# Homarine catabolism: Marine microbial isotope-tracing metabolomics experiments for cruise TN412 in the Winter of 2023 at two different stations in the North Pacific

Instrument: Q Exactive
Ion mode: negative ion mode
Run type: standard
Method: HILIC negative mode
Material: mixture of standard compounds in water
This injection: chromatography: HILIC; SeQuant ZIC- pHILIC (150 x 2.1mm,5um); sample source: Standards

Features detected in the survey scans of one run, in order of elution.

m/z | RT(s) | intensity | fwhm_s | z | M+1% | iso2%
61.036 | 766 | 6.4e4 | 12 | - | - | -
161.064 | 766 | 6.2e4 | 11 | - | - | -
169.097 | 766 | 4.0e4 | 32 | - | - | -
172.976 | 767 | 1.1e5 | 50 | - | - | -
662.103 | 767 | 1.0e5 | 17 | 1 | 43 | -
148.961 | 769 | 2.4e5 | 79 | - | - | -
179.057 | 769 | 4.9e4 | 26 | - | - | -
134.046 | 769 | 4.6e4 | 22 | - | - | -
124.051 | 770 | 2.5e5 | 4 | - | - | -
184.062 | 770 | 8.3e4 | 14 | - | - | -
212.236 | 770 | 4.4e4 | 12 | - | - | -
76.987 | 771 | 1.8e5 | 6 | - | - | -
149.046 | 771 | 1.6e5 | 7 | - | - | -
119.060 | 771 | 1.0e5 | 11 | - | - | -
225.089 | 771 | 7.3e4 | 7 | - | - | -
98.035 | 771 | 7.3e4 | 12 | - | - | -
183.067 | 771 | 7.3e4 | 6 | - | - | -
158.072 | 771 | 7.0e4 | 7 | - | - | -
176.082 | 771 | 6.1e4 | 6 | - | - | -
122.071 | 771 | 5.1e4 | 28 | - | - | -
148.062 | 771 | 5.0e4 | 17 | - | - | -
176.057 | 771 | 4.2e4 | 7 | - | - | -
237.089 | 771 | 4.1e4 | 18 | - | - | -
214.021 | 774 | 6.0e4 | 9 | - | - | -
196.010 | 774 | 4.7e4 | 9 | - | - | -
112.039 | 775 | 2.7e5 | 10 | - | - | -
135.970 | 776 | 4.2e4 | 8 | - | - | -
157.033 | 777 | 7.2e4 | 10 | - | - | -
61.036 | 777 | 6.8e4 | 37 | - | - | -
86.516 | 777 | 5.3e4 | 9 | - | - | -
84.044 | 778 | 4.5e4 | 21 | - | - | -
146.024 | 778 | 3.9e4 | 13 | - | - | -
558.065 | 779 | 1.6e5 | 12 | - | - | -
272.924 | 779 | 4.2e4 | 31 | - | - | -
108.019 | 781 | 2.1e5 | 33 | - | - | -
228.089 | 781 | 6.5e4 | 11 | - | - | -
121.059 | 781 | 4.1e4 | 26 | - | - | -
363.079 | 782 | 9.1e4 | 11 | - | - | -
199.073 | 782 | 4.2e4 | 28 | - | - | -
61.004 | 782 | 4.0e4 | 12 | - | - | -
255.100 | 782 | 3.9e4 | 7 | - | - | -
71.013 | 783 | 4.8e4 | 7 | - | - | -
148.112 | 783 | 4.1e4 | 8 | - | - | -
170.996 | 783 | 4.0e4 | 43 | - | - | -
84.027 | 784 | 5.1e4 | 56 | - | - | -
243.100 | 784 | 4.9e4 | 70 | - | - | -
87.044 | 786 | 1.8e5 | 105 | - | - | -
210.986 | 787 | 4.6e4 | 14 | - | - | -
73.016 | 787 | 4.5e4 | 6 | - | - | -
61.027 | 789 | 6.9e4 | 44 | - | - | -
76.003 | 789 | 5.8e4 | 66 | - | - | -
115.014 | 789 | 4.8e4 | 17 | - | - | -
135.970 | 789 | 4.4e4 | 8 | - | - | -
132.019 | 789 | 4.2e4 | 10 | - | - | -
166.062 | 789 | 8.9e4 | 18 | - | - | -
116.034 | 789 | 5.2e4 | 9 | - | - | -
117.928 | 789 | 4.4e4 | 67 | - | - | -
160.070 | 789 | 4.4e4 | 4 | - | - | -
100.003 | 789 | 3.9e4 | 9 | - | - | -
117.018 | 790 | 7.3e4 | 22 | - | - | -
230.105 | 790 | 5.7e4 | 6 | - | - | -
110.024 | 790 | 5.3e4 | 34 | - | - | -
159.030 | 790 | 4.4e4 | 7 | - | - | -
180.077 | 790 | 4.3e4 | 16 | - | - | -
154.061 | 790 | 4.2e4 | 7 | - | - | -
167.057 | 790 | 3.9e4 | 17 | - | - | -
302.534 | 791 | 3.1e5 | 12 | - | - | -
110.035 | 791 | 2.8e5 | 19 | - | - | -
137.035 | 791 | 9.9e4 | 9 | - | - | -
133.059 | 791 | 8.1e4 | 17 | - | - | -
94.004 | 791 | 6.7e4 | 12 | - | - | -
196.062 | 791 | 6.2e4 | 11 | - | - | -
148.062 | 791 | 5.5e4 | 21 | - | - | -
169.051 | 791 | 4.4e4 | 14 | - | - | -
149.054 | 791 | 4.3e4 | 23 | - | - | -
76.987 | 792 | 2.1e5 | 9 | - | - | -
255.100 | 792 | 5.5e4 | 9 | - | - | -
628.045 | 793 | 5.8e4 | 13 | - | - | -
61.037 | 794 | 4.0e4 | 6 | - | - | -
211.073 | 795 | 4.0e4 | 9 | - | - | -
607.078 | 796 | 1.6e5 | 16 | 1 | 29 | -
200.057 | 798 | 4.0e4 | 14 | - | - | -
185.083 | 799 | 8.3e4 | 12 | - | - | -
205.073 | 799 | 4.5e4 | 40 | - | - | -
172.051 | 799 | 4.4e4 | 23 | - | - | -
265.968 | 799 | 4.1e4 | 7 | - | - | -
207.977 | 800 | 1.2e5 | 12 | - | - | -
122.024 | 801 | 2.7e5 | 13 | - | - | -
126.030 | 801 | 4.5e4 | 8 | - | - | -
150.970 | 802 | 5.1e4 | 6 | - | - | -
166.014 | 802 | 4.8e4 | 11 | - | - | -
189.979 | 802 | 4.7e4 | 10 | - | - | -
97.003 | 802 | 4.4e4 | 6 | - | - | -
176.046 | 802 | 4.4e4 | 13 | - | - | -
150.066 | 802 | 2.9e5 | 59 | - | - | -
168.990 | 802 | 1.1e5 | 11 | - | - | -
84.019 | 802 | 1.0e5 | 11 | - | - | -
78.958 | 802 | 9.6e4 | 17 | - | - | -
151.050 | 802 | 5.6e4 | 5 | - | - | -
245.939 | 802 | 5.4e4 | 16 | - | - | -
